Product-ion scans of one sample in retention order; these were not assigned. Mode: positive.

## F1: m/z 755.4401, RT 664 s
710.728 339
711.724 999
712.728 580
713.729 129
752.768 38
753.774 32

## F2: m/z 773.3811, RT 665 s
147.189 228
201.048 131
227.062 999
234.199 97
252.997 91
289.237 87
345.334 178
361.125 207
363.104 299
369.072 89
417.217 228
419.211 93
424.321 95
431.123 122
432.126 87
472.183 95
473.304 286
474.307 199
499.146 288
514.657 168
567.158 247
605.459 104
635.196 209
641.490 87
692.964 114
769.708 91
771.238 89
771.860 261

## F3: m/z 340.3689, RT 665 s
59.088 983
100.125 765
102.141 874
102.860 687
103.141 718
121.165 656
178.827 999
205.092 656
301.282 749
313.298 640
337.265 702

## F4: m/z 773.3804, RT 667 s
131.150 202
159.044 945
160.051 351
227.062 999
296.132 239
333.405 194
350.211 227
363.106 747
403.231 190
417.208 821
418.219 202
431.125 396
438.721 202
444.407 198
473.302 607
474.302 495
499.141 363
500.137 380
522.856 347
535.674 198
567.159 334
635.190 565
653.596 206
677.768 190
688.898 248
751.539 256
771.263 198
771.856 277

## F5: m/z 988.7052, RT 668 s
163.152 72
227.063 205
228.063 82
344.392 95
345.390 119
363.105 145
380.125 101
397.123 79
431.122 111
443.149 69
448.101 65
489.119 76
584.779 67
591.554 81
592.551 63
635.183 66
693.685 78
709.723 999
710.570 65
710.726 402
711.725 499
712.723 261
729.757 65
869.971 239
907.301 72
925.862 73
931.321 78
986.090 66

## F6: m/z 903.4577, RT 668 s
159.043 364
159.094 147
175.094 158
227.064 999
227.254 161
241.177 189
363.100 445
431.117 343
473.546 182
483.653 186
495.815 161
496.569 165
499.145 259
533.612 182
564.540 224
567.161 249
600.420 147
611.051 172
631.559 189
636.599 200
659.844 182
669.904 151
703.217 280
771.209 357
781.167 151
833.430 151
839.245 189
900.341 161

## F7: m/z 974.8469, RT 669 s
134.160 116
159.049 114
227.062 999
228.069 94
240.050 99
266.096 94
304.702 110
309.340 99
315.391 101
355.426 96
363.103 316
364.105 101
400.374 96
420.973 112
431.126 242
465.760 132
523.835 159
529.454 101
539.578 110
631.576 101
657.520 96
664.700 103
703.210 170
742.443 114
839.246 271
840.259 116
911.142 112
972.119 130

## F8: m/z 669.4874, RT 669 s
159.040 448
227.060 999
228.071 270
235.240 122
244.059 130
295.085 216
333.408 119
363.104 419
391.402 116
402.130 122
431.120 680
499.141 384
561.289 143
567.165 140
599.717 154
625.065 176
626.753 127
647.766 124
648.111 116
653.056 146
658.801 122
666.783 167
667.028 135
667.297 176
667.619 327
667.721 167
667.805 224

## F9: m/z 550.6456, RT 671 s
157.164 81
159.050 83
167.057 90
262.303 81
271.106 88
274.308 87
295.084 85
363.346 98
389.389 83
441.436 152
447.466 102
464.732 128
475.718 90
481.491 87
497.522 999
498.529 286
501.250 96
538.690 83
540.387 83
547.604 83
548.557 79
548.601 79
548.704 135
548.880 96
549.108 103

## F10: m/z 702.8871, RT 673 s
146.188 111
159.043 418
159.196 107
161.209 116
227.062 999
229.060 187
235.003 125
289.240 145
295.079 96
296.083 96
337.326 105
338.358 96
345.329 158
348.248 116
363.104 365
431.123 605
432.127 225
499.142 274
544.113 93
564.111 96
567.159 147
612.792 96
635.201 140
667.792 98
669.794 176
670.290 243
670.798 98
700.842 174

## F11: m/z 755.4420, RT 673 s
695.686 65
696.685 55
709.714 31
710.728 346
711.723 999
712.726 542
713.730 129

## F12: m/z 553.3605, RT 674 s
497.520 999
498.523 419
499.526 67
550.776 31
550.890 113
551.624 32

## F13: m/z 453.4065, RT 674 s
145.169 678
217.035 838
227.061 660
250.057 678
252.987 624
319.380 874
363.790 820
385.365 642
385.404 803
395.378 624
401.824 856
413.467 999
414.465 589
421.429 856
450.455 642
450.529 838
451.318 642
451.716 678

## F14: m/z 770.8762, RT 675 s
97.077 118
122.158 131
159.040 152
227.062 999
229.063 90
278.218 98
289.239 128
289.313 90
295.237 90
345.332 133
361.120 272
362.132 107
363.101 528
364.101 92
417.215 293
431.121 308
473.304 248
493.286 88
496.115 109
499.142 274
549.368 113
567.157 120
635.176 167
636.220 92
637.189 88
703.203 167
706.980 115
723.868 88

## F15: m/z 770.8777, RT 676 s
54.070 175
107.112 124
131.154 137
147.191 126
148.187 142
159.042 154
227.062 999
290.244 126
327.387 124
345.325 126
363.102 347
417.209 514
418.216 175
431.120 438
441.301 139
473.296 564
474.309 175
499.148 453
567.162 541
605.471 164
635.186 240
652.179 126
674.226 152
682.932 137
701.755 139
703.201 192
753.770 131
767.957 154

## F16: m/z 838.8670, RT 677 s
159.041 179
187.135 106
199.103 92
227.061 999
229.189 92
244.061 114
299.111 90
357.383 98
363.099 177
431.125 160
432.133 90
452.735 90
487.226 92
499.137 142
538.154 98
566.676 96
567.163 341
567.662 90
568.166 125
635.177 256
636.310 90
637.154 102
699.700 96
703.201 258
704.216 119
718.613 94
771.214 198
772.219 110

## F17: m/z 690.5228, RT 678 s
177.215 306
198.147 281
219.032 337
227.065 468
277.279 293
284.947 268
289.232 287
332.361 287
351.425 337
377.410 999
405.467 287
421.106 368
434.462 275
449.543 418
466.747 268
475.496 293
491.162 375
491.581 487
522.473 275
577.656 275
579.091 275
588.681 362
589.692 393
621.771 275
623.755 325
687.707 306
687.788 381
688.865 381

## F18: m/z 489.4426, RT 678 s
149.102 720
176.188 737
227.067 999
228.067 557
285.039 475
295.087 803
330.799 622
331.020 704
336.968 573
351.190 737
357.322 655
369.316 704
469.930 803
486.583 704
486.761 655
487.011 851
487.559 851
487.736 573

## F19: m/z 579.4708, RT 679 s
172.198 420
219.203 341
227.060 872
253.001 341
305.115 285
313.382 325
321.040 285
327.384 357
376.126 325
379.085 420
380.101 301
400.931 325
406.470 309
407.309 388
420.903 349
461.481 357
469.547 412
493.857 309
521.473 357
522.837 309
549.107 357
576.676 563
576.715 460
576.758 444
577.158 404
577.635 737
577.679 563
577.749 999

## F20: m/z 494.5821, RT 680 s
159.039 228
194.116 84
201.968 79
227.062 999
254.135 65
271.113 68
293.105 92
294.302 67
295.083 80
357.320 115
363.099 413
388.028 70
431.120 160
453.547 64
456.547 128
457.450 76
460.495 76
476.679 71
491.532 93
491.580 105
491.775 65
492.550 70
492.596 128
492.780 161
493.044 73
494.584 131

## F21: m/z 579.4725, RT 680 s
151.149 605
181.907 742
227.062 878
270.183 560
285.057 605
291.339 621
327.360 605
334.401 590
338.337 908
347.293 908
350.255 621
433.170 848
446.293 605
453.411 772
483.723 696
488.124 999
512.580 666
520.224 621
523.877 832
536.851 590
548.535 621
562.871 590
575.678 651
576.673 802
577.164 651
577.203 727
577.646 666
577.761 742

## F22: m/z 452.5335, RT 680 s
184.982 803
190.083 764
191.072 764
195.227 705
214.111 705
236.250 842
274.031 725
351.978 686
371.351 999
373.352 705
436.698 764
450.422 627
450.706 509
450.956 920

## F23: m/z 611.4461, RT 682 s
107.990 200
144.100 174
151.193 166
221.143 179
227.008 187
243.992 187
276.315 174
277.253 213
279.301 213
283.310 200
304.201 170
337.013 183
357.158 196
360.411 310
361.418 238
390.428 999
391.433 310
409.037 230
413.809 187
433.218 170
468.533 187
501.290 251
532.463 170
543.574 204
570.579 247
607.802 187
608.817 315
609.525 510

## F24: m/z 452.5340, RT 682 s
102.114 699
227.004 828
261.083 557
287.108 585
315.265 514
323.167 999
385.257 557
387.346 685
408.240 599
417.505 557
450.855 599

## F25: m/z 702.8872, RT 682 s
147.153 104
159.003 651
174.980 102
227.008 999
227.111 104
230.121 102
268.909 102
345.243 106
363.015 324
397.296 99
421.284 99
431.018 664
432.014 205
460.520 197
494.667 99
499.023 337
514.332 108
567.029 275
570.591 125
601.074 123
615.382 104
616.420 104
627.349 102
630.763 104
631.518 130
669.625 190
688.804 104
699.669 225

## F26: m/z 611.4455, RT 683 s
136.072 238
158.959 401
167.102 289
224.085 257
226.951 999
242.926 313
283.325 238
307.921 238
336.930 345
355.072 289
356.069 229
357.073 238
360.322 509
362.929 425
371.102 280
388.122 266
390.333 942
391.339 378
541.823 252
575.122 252
576.383 233
580.575 243
607.890 257
608.437 303
608.507 350
608.669 462
608.734 280
609.412 401

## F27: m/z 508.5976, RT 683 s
113.043 243
219.058 277
226.945 250
228.239 351
237.007 236
243.951 297
249.213 277
256.264 324
256.310 371
258.913 277
268.299 263
270.315 284
284.326 236
368.419 243
438.221 250
441.138 256
454.131 284
455.498 263
467.382 277
469.331 999
470.330 358
471.322 310
472.451 243
474.837 290
476.921 324
505.447 304
505.811 392
506.534 425

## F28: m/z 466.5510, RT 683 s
109.100 375
139.076 395
158.961 416
173.124 427
184.893 416
226.954 447
242.288 479
243.942 364
265.960 416
307.785 416
320.671 520
357.147 395
381.101 427
401.830 354
408.438 468
409.344 489
430.103 520
430.387 385
451.413 458
463.381 468
463.772 323
464.290 406
464.517 999
464.770 541

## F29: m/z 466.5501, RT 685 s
129.068 851
147.185 672
158.973 999
217.110 638
226.950 589
242.248 606
242.275 606
242.740 672
243.277 737
244.978 606
254.281 687
294.934 573
329.244 672
353.792 573
356.324 737
388.334 753
447.447 721
462.781 802
463.286 917
463.780 770
464.424 589
464.521 442
465.006 737

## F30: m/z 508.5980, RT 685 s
171.064 402
205.080 532
206.116 478
226.250 500
234.978 478
256.264 684
256.302 999
270.320 423
283.171 510
294.135 521
298.885 391
306.895 467
316.795 510
365.252 532
374.098 532
428.363 478
445.383 478
456.833 402
466.380 423
469.331 673
470.338 489
492.549 413
493.556 402
504.237 391
505.288 445
505.536 423
506.501 391
506.574 793

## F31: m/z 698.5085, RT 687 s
109.067 218
149.021 201
158.966 558
185.088 197
217.131 197
226.952 999
284.935 239
294.940 239
339.158 231
359.867 252
362.927 311
367.213 206
417.294 180
420.238 172
425.247 176
430.913 701
488.864 214
498.902 210
524.830 185
531.342 185
541.903 227
566.893 919
615.475 185
631.550 197
669.464 298
694.944 214
695.489 243
696.635 218

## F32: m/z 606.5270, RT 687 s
132.986 285
200.955 285
226.951 381
230.938 297
240.266 290
255.238 375
284.818 303
336.287 303
336.928 666
350.268 297
355.069 436
355.130 297
360.347 315
366.908 278
394.662 285
400.985 448
401.934 327
404.918 290
430.921 533
439.060 290
466.316 278
520.571 388
563.182 297
603.410 999
603.442 702
604.011 351
604.415 290
604.488 569

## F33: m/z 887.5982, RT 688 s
146.122 62
158.965 132
226.949 143
242.923 63
273.178 67
430.911 92
452.539 65
487.202 66
503.237 98
507.232 76
519.243 63
531.238 150
532.239 169
536.249 122
548.235 202
549.246 176
559.234 191
560.234 78
561.379 70
590.247 99
591.261 999
592.261 363
608.268 165
609.275 520
610.267 223
611.270 89
865.794 65
884.692 84

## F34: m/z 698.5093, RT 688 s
141.055 168
158.964 295
226.953 999
273.188 175
301.080 172
313.309 168
347.258 151
360.230 148
362.927 247
373.244 137
389.225 158
429.311 144
430.914 546
438.851 148
471.377 155
498.901 395
499.889 137
512.048 151
542.441 137
556.468 158
564.467 196
566.890 457
596.473 137
618.748 151
634.875 134
680.579 158
694.649 137
694.714 141

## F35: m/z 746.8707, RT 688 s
200.951 43
226.950 47
659.538 34
659.573 36
693.341 84
709.380 999
710.384 446
711.240 34
711.376 149
744.480 40
744.822 65

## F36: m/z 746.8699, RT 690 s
158.964 78
226.956 54
227.065 34
307.147 31
345.177 30
362.939 33
384.294 38
401.874 34
445.522 36
452.276 35
466.535 37
495.526 38
518.222 36
545.384 34
655.335 36
672.580 31
679.607 34
693.354 60
708.758 31
709.381 999
710.381 301
711.379 150
744.568 52
744.834 60

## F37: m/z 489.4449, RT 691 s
151.073 699
207.874 614
218.920 628
226.953 999
236.212 685
260.944 728
277.172 657
357.139 471
361.092 543
397.093 685
409.772 528
411.134 628
414.259 514
422.878 614
426.866 585
436.740 643
440.303 514
466.316 643
482.136 471
487.018 414
487.281 571
487.317 599
487.380 414
487.519 528

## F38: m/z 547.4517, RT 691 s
46.911 214
146.115 209
178.113 183
180.146 234
198.105 189
207.043 183
221.122 178
237.735 194
243.218 199
291.160 214
291.193 999
292.198 270
300.277 204
318.292 250
343.150 219
352.319 199
378.368 183
392.423 214
401.017 260
469.329 183
477.446 270
503.496 484
529.367 204
544.549 632
545.370 851
545.406 561
545.438 321
545.582 224

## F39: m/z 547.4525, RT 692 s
121.097 186
184.893 191
240.091 260
249.208 211
270.124 206
282.318 196
291.191 627
293.211 250
296.187 225
299.357 191
301.789 211
307.269 196
310.367 201
343.925 196
353.063 181
387.237 181
394.741 240
440.174 211
478.431 191
483.388 274
498.912 235
502.498 235
503.494 485
513.368 191
544.543 504
545.328 245
545.363 999
545.430 284

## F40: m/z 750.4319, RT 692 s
201.167 33
226.951 31
229.049 31
310.154 33
318.174 32
331.158 69
394.326 34
449.483 35
464.419 30
465.174 39
492.452 33
494.566 34
500.393 31
506.193 33
551.237 31
590.462 33
648.811 32
684.430 62
693.351 79
694.334 42
695.349 70
709.382 999
710.387 485
711.381 545
712.380 270
746.842 135
747.850 114
748.575 35

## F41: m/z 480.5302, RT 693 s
103.101 187
116.115 197
144.144 141
183.953 158
186.189 158
225.123 162
226.840 162
228.234 475
229.238 471
230.242 187
242.254 169
256.264 999
256.319 218
257.266 271
284.296 282
298.311 194
310.311 155
326.161 141
326.339 151
382.408 155
384.200 144
441.306 151
477.278 162
477.317 151
477.434 141
478.343 172
478.536 232
478.883 155

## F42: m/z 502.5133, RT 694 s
144.099 328
158.964 999
184.883 518
208.055 381
218.002 358
226.949 503
227.960 320
242.263 343
251.863 313
258.212 320
265.960 313
302.176 351
320.856 465
347.317 305
388.851 305
390.856 335
430.933 320
437.236 709
439.139 335
456.829 358
460.451 343
467.309 374
475.475 343
499.328 366
499.356 656
500.347 343
500.520 839
500.577 343

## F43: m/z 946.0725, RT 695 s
110.104 57
158.965 51
226.951 117
228.961 47
336.930 77
362.925 82
404.931 49
430.915 72
466.533 999
467.537 576
468.539 91
470.679 67
508.256 68
534.346 51
537.133 62
583.251 78
593.453 52
597.596 48
608.886 52
645.241 49
667.582 52
671.184 49
807.781 54
833.859 62
941.867 57
942.587 54
942.850 55
943.729 54

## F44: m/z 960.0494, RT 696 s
188.114 88
226.952 335
230.923 90
285.090 90
350.804 149
362.928 166
430.915 110
466.531 88
480.177 96
480.512 999
481.516 791
482.513 131
483.347 149
483.768 92
484.349 147
491.881 99
504.237 90
524.857 96
549.210 114
559.283 116
600.304 92
618.599 101
756.545 94
787.849 90
821.549 101
856.602 92
887.648 90
957.628 114

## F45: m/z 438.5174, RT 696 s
98.107 324
186.194 238
186.890 238
242.244 488
242.280 227
243.945 216
286.318 261
297.188 250
300.135 233
301.008 244
304.978 261
312.319 250
315.058 216
325.177 216
332.245 216
367.335 221
371.162 999
372.091 216
372.172 454
373.152 250
385.347 250
388.244 227
399.217 221
406.683 244
408.785 255
423.287 244
435.406 238
436.393 329

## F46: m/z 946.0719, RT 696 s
135.122 39
172.122 39
200.952 43
226.949 118
282.311 45
323.009 39
362.113 40
362.930 39
404.919 42
407.076 39
420.879 39
430.912 83
439.171 48
466.534 999
466.742 45
467.540 348
469.335 48
469.538 43
501.422 38
502.327 45
522.601 53
524.839 44
540.917 49
583.249 56
611.243 52
815.696 47
928.272 40
943.804 42

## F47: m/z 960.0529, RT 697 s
158.964 92
219.017 88
226.951 191
268.963 77
276.940 73
310.837 71
312.196 78
336.930 83
362.923 116
420.904 73
430.910 102
433.084 70
441.377 77
456.922 80
466.532 148
478.491 87
480.514 999
481.516 442
483.337 83
498.876 70
536.243 75
594.763 70
595.254 82
605.484 78
799.432 77
828.795 73
889.310 83
957.644 80

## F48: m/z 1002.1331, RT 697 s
140.026 81
152.033 85
158.964 85
196.129 94
226.952 828
294.937 150
320.863 83
335.084 108
371.163 79
383.284 87
389.240 81
453.398 79
456.873 100
461.549 89
479.563 92
498.892 160
518.408 79
519.441 102
521.416 110
522.597 999
523.599 275
524.604 165
524.652 81
566.877 102
661.084 89
823.330 89
887.281 85
972.248 83

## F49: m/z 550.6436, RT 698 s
199.122 581
207.112 372
226.959 381
243.937 390
269.300 363
274.066 354
275.132 400
279.170 354
283.243 436
295.160 418
313.182 400
424.062 536
469.920 372
481.286 363
481.320 409
482.531 400
492.540 409
497.279 536
508.496 363
509.340 409
509.381 390
518.344 363
547.391 999
547.591 608
547.840 381
548.336 427
548.441 799
548.575 490

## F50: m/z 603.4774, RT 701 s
147.129 296
148.038 328
157.910 348
159.002 558
161.176 296
200.998 348
201.020 309
227.008 808
263.225 276
267.015 283
291.267 999
313.352 506
318.279 283
357.225 269
364.021 466
364.048 302
378.362 289
432.027 335
470.313 348
471.117 276
473.041 342
503.612 421
583.121 348
599.995 283
600.044 276
600.557 296
600.751 276
601.595 368

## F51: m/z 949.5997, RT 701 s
227.004 588
266.024 372
271.044 240
344.742 304
363.017 289
389.963 230
426.249 230
426.841 279
454.284 245
468.653 357
499.019 245
503.365 387
503.439 245
507.395 255
520.390 318
551.399 240
565.417 999
566.414 240
593.413 265
611.330 313
621.419 245
671.344 284
673.343 235
748.081 279
845.761 274
846.754 353
848.788 353
852.549 245

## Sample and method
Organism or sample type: Cyanobacteria
Acquired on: maXis
Preparation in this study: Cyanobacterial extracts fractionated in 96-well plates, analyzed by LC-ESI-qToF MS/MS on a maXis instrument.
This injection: method: LC-ESI-qToF MS/MS, maXis
Dataset: Cyanobacteria
Repository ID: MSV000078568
